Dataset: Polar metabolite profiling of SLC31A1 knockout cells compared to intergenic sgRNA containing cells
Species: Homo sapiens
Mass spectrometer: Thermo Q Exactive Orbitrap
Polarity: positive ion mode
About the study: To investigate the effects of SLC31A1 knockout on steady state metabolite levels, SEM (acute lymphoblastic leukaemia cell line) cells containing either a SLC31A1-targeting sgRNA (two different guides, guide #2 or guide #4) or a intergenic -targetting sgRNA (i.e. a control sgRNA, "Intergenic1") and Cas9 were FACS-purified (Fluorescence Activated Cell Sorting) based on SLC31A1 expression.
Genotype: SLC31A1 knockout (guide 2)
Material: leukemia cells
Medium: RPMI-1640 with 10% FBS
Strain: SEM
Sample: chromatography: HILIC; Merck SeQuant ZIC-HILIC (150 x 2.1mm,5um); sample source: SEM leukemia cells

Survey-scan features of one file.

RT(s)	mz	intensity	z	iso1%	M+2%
109	331.002	3.3e5	-	-	-
109	410.940	3.0e5	-	-	-
109	131.107	2.8e5	-	-	-
109	83.049	2.6e5	-	-	-
110	258.148	7.3e5	-	-	-
110	237.112	6.4e5	-	-	-
110	171.138	6.3e5	-	-	-
110	277.216	6.2e5	-	-	-
110	217.158	5.2e5	-	-	-
110	279.231	5.1e5	-	-	-
110	118.069	4.9e5	-	-	-
110	285.221	4.4e5	-	-	-
110	189.164	4.3e5	-	-	-
110	271.205	4.0e5	-	-	-
110	291.232	3.7e5	-	-	-
110	289.179	3.2e5	-	-	-
110	263.200	3.2e5	-	-	-
110	256.154	2.8e5	-	-	-
111	191.164	1.1e6	-	-	-
111	209.153	9.2e5	-	-	-
111	118.067	7.1e5	-	-	-
111	247.169	6.8e5	-	-	-
111	293.211	6.8e5	-	-	-
111	306.125	6.5e5	-	-	-
111	221.117	6.3e5	-	-	-
111	292.109	5.2e5	-	-	-
111	255.122	4.9e5	-	-	-
111	234.157	4.8e5	-	-	-
111	266.084	4.7e5	-	-	-
111	318.214	4.3e5	-	-	-
111	191.179	3.8e5	-	-	-
111	289.252	2.9e5	-	-	-
111	223.169	2.6e5	-	-	-
112	549.977	1.0e6	-	-	-
112	123.080	7.5e5	-	-	-
112	209.060	6.2e5	-	-	-
112	181.122	6.2e5	-	-	-
112	309.227	6.1e5	-	-	-
112	346.164	5.2e5	-	-	-
112	251.164	4.6e5	-	-	-
112	311.221	4.4e5	-	-	-
112	153.091	4.4e5	-	-	-
112	309.206	4.2e5	-	-	-
112	175.148	3.9e5	-	-	-
112	219.101	3.9e5	-	-	-
112	371.315	3.7e5	-	-	-
112	321.205	3.6e5	-	-	-
112	137.096	3.6e5	-	-	-
112	191.143	3.6e5	-	-	-
112	283.190	2.6e5	-	-	-
112	205.086	2.4e5	-	-	-
112	119.062	2.3e5	-	-	-
113	301.216	1.1e6	1	32	-
113	192.138	8.1e5	-	-	-
113	287.236	7.4e5	-	-	-
113	501.114	7.2e5	-	-	-
113	187.148	6.8e5	-	-	-
113	219.174	6.6e5	-	-	-
113	121.101	5.8e5	-	-	-
113	193.159	5.4e5	-	-	-
113	214.180	4.9e5	-	-	-
113	291.195	4.7e5	-	-	-
113	289.216	4.5e5	-	-	-
113	287.200	4.3e5	-	-	-
113	78.174	4.3e5	-	-	-
113	211.133	3.7e5	-	-	-
113	303.195	3.5e5	-	-	-
113	139.112	3.5e5	-	-	-
113	388.211	3.4e5	-	-	-
113	191.107	3.2e5	-	-	-
113	280.091	3.0e5	-	-	-
113	211.180	2.5e5	-	-	-
113	972.731	2.4e5	-	-	-
114	496.339	1.1e6	1	35	-
114	117.091	8.5e5	-	-	-
114	278.094	5.7e5	-	-	-
114	269.138	5.4e5	-	-	-
114	353.078	5.3e5	-	-	-
114	241.170	4.9e5	-	-	-
114	211.169	4.7e5	-	-	-
114	305.211	4.1e5	-	-	-
114	285.184	3.8e5	-	-	-
114	221.153	3.5e5	-	-	-
114	126.066	3.3e5	-	-	-
114	123.044	3.1e5	-	-	-
114	73.076	2.9e5	-	-	-
114	272.185	2.8e5	-	-	-
115	217.107	1.1e6	-	-	-
115	299.200	1.1e6	-	-	-
115	276.159	5.5e5	-	-	-
115	207.159	5.1e5	-	-	-
115	195.138	4.9e5	-	-	-
115	246.068	4.1e5	-	-	-
115	193.122	4.0e5	-	-	-
115	97.065	2.5e5	-	-	-
115	135.080	2.4e5	-	-	-
117	255.159	7.7e5	-	-	-
117	91.054	5.3e5	-	-	-
117	119.085	4.0e5	-	-	-
117	179.107	3.6e5	-	-	-
